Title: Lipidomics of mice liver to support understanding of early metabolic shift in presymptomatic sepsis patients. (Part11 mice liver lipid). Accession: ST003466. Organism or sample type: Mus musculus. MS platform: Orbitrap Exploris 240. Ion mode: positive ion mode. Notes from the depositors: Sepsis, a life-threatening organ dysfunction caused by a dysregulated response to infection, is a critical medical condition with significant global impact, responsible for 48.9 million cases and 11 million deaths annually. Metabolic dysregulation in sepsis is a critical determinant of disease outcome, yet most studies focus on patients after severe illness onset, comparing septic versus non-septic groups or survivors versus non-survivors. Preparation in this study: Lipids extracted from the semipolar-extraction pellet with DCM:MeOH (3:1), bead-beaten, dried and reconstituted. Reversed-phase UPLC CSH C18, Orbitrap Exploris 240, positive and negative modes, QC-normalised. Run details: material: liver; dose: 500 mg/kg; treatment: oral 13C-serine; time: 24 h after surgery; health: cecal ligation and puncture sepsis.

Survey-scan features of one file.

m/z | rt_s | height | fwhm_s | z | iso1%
834.597 | 456 | 5.0e6 | 12 | 1 | 80
779.046 | 456 | 1.9e6 | 8 | - | -
770.061 | 457 | 5.1e6 | 9 | 2 | 58
1159.831 | 457 | 3.5e6 | 9 | 1 | 44
781.055 | 457 | 3.2e6 | 11 | - | -
1156.323 | 457 | 2.7e6 | 8 | - | -
776.232 | 457 | 2.7e6 | 10 | 1 | 55
811.539 | 457 | 1.7e6 | 8 | - | -
780.551 | 457 | 4.0e7 | 13 | 1 | 48
1157.828 | 457 | 2.0e6 | 8 | 1 | 55
848.542 | 458 | 2.0e6 | 11 | - | -
1182.332 | 458 | 1.8e6 | 9 | 2 | 144
797.530 | 459 | 5.0e6 | 13 | 1 | 39
842.521 | 459 | 2.9e6 | 13 | - | -
1198.315 | 459 | 1.3e6 | 3 | 1 | 85
700.234 | 467 | 3.4e6 | 8 | - | -
430.380 | 467 | 2.9e6 | 3 | 1 | 33
429.373 | 467 | 2.2e6 | 3 | - | -
701.234 | 468 | 2.6e6 | 7 | 1 | 67
820.585 | 468 | 2.8e7 | 8 | 1 | 56
842.567 | 469 | 1.7e6 | 8 | 1 | 63
1480.039 | 469 | 1.3e6 | 7 | 1 | 101
784.585 | 470 | 2.7e8 | 9 | 1 | 52
834.600 | 470 | 6.4e6 | 9 | 1 | 56
822.541 | 470 | 4.2e6 | 9 | 1 | 54
740.522 | 470 | 7.6e7 | 7 | 1 | 47
806.567 | 470 | 1.9e7 | 9 | 1 | 52
762.504 | 470 | 3.9e6 | 8 | 1 | 59
720.554 | 472 | 1.5e6 | 9 | 1 | 44
792.590 | 478 | 2.7e6 | 12 | 1 | 49
952.301 | 479 | 6.6e6 | 8 | 1 | 89
924.270 | 482 | 7.8e7 | 8 | 1 | 90
980.332 | 482 | 3.4e6 | 9 | 1 | 96
966.314 | 482 | 1.7e6 | 9 | 1 | 79
766.538 | 484 | 2.7e7 | 10 | 1 | 50
808.585 | 484 | 1.6e7 | 15 | - | -
788.520 | 484 | 1.9e6 | 10 | 1 | 46
796.585 | 486 | 3.2e6 | 9 | 1 | 50
775.595 | 486 | 1.9e6 | 9 | 1 | 54
809.588 | 487 | 8.5e6 | 15 | - | -
753.613 | 488 | 3.1e7 | 9 | 1 | 47
880.261 | 488 | 2.3e6 | 7 | 1 | 83
852.230 | 488 | 2.1e6 | 9 | 1 | 86
752.607 | 488 | 2.0e6 | 9 | - | -
818.606 | 488 | 2.3e6 | 9 | 1 | 55
810.599 | 490 | 9.7e6 | 9 | 1 | 49
784.585 | 491 | 4.2e7 | 11 | 1 | 50
716.522 | 491 | 2.6e7 | 8 | 1 | 45
766.575 | 491 | 4.1e6 | 9 | 1 | 51
746.569 | 491 | 3.1e6 | 10 | 1 | 44
738.504 | 491 | 1.8e6 | 8 | 1 | 47
748.528 | 494 | 3.4e6 | 9 | 1 | 49
778.538 | 505 | 2.6e6 | 9 | 1 | 51
796.585 | 505 | 8.8e6 | 9 | 1 | 53
742.538 | 506 | 1.0e7 | 9 | 1 | 48
772.585 | 506 | 3.7e6 | 11 | 1 | 49
768.590 | 518 | 2.3e6 | 11 | 1 | 49
834.601 | 520 | 4.0e6 | 10 | 1 | 57
766.538 | 520 | 2.4e6 | 13 | 1 | 52
772.585 | 526 | 1.3e7 | 12 | 1 | 52
794.606 | 528 | 2.6e6 | 16 | 1 | 48
724.527 | 536 | 5.8e6 | 9 | 1 | 49
810.601 | 538 | 9.5e6 | 9 | 1 | 53
436.778 | 538 | 1.4e6 | 11 | 2 | 55
857.083 | 539 | 2.8e6 | 7 | 1 | 37
798.600 | 539 | 2.2e6 | 11 | 1 | 52
1263.387 | 539 | 2.0e6 | 6 | - | -
872.556 | 540 | 9.0e6 | 10 | 1 | 58
744.590 | 540 | 4.1e6 | 10 | 1 | 57
853.573 | 540 | 2.0e6 | 7 | 2 | 116
845.590 | 540 | 1.5e6 | 8 | 2 | 143
1263.888 | 540 | 1.4e6 | 6 | - | -
834.600 | 540 | 7.8e8 | 9 | 1 | 57
856.582 | 540 | 3.2e7 | 10 | 1 | 57
202.078 | 540 | 9.0e6 | 8 | 1 | 10
731.606 | 540 | 5.1e6 | 9 | 1 | 61
203.086 | 540 | 2.1e6 | 8 | - | -
924.571 | 540 | 1.8e6 | 11 | - | -
990.563 | 540 | 1.4e6 | 11 | - | -
918.554 | 541 | 2.4e6 | 10 | 1 | 70
754.538 | 543 | 4.5e6 | 8 | 1 | 57
750.543 | 543 | 1.9e6 | 11 | 1 | 63
734.569 | 545 | 4.5e7 | 10 | 1 | 48
860.616 | 545 | 8.8e6 | 10 | 1 | 58
756.550 | 545 | 2.7e6 | 9 | 1 | 50
810.601 | 561 | 4.7e6 | 11 | 1 | 53
703.469 | 563 | 1.5e6 | 10 | - | -
783.570 | 564 | 9.1e6 | 10 | 1 | 32
687.496 | 564 | 1.3e6 | 10 | 1 | 56
682.541 | 565 | 2.1e6 | 10 | 1 | 47
760.585 | 566 | 3.4e8 | 10 | 1 | 49
782.567 | 566 | 1.9e7 | 9 | - | -
798.541 | 566 | 4.0e6 | 10 | 1 | 52
916.548 | 566 | 1.3e6 | 7 | 1 | 46
844.537 | 567 | 1.4e6 | 13 | 1 | 66
783.068 | 567 | 1.3e6 | 7 | 1 | 21
818.279 | 568 | 8.5e6 | 9 | 1 | 71
610.184 | 571 | 1.8e6 | 10 | 1 | 61
538.519 | 576 | 1.8e7 | 8 | 1 | 41
576.475 | 576 | 3.3e6 | 7 | 1 | 48
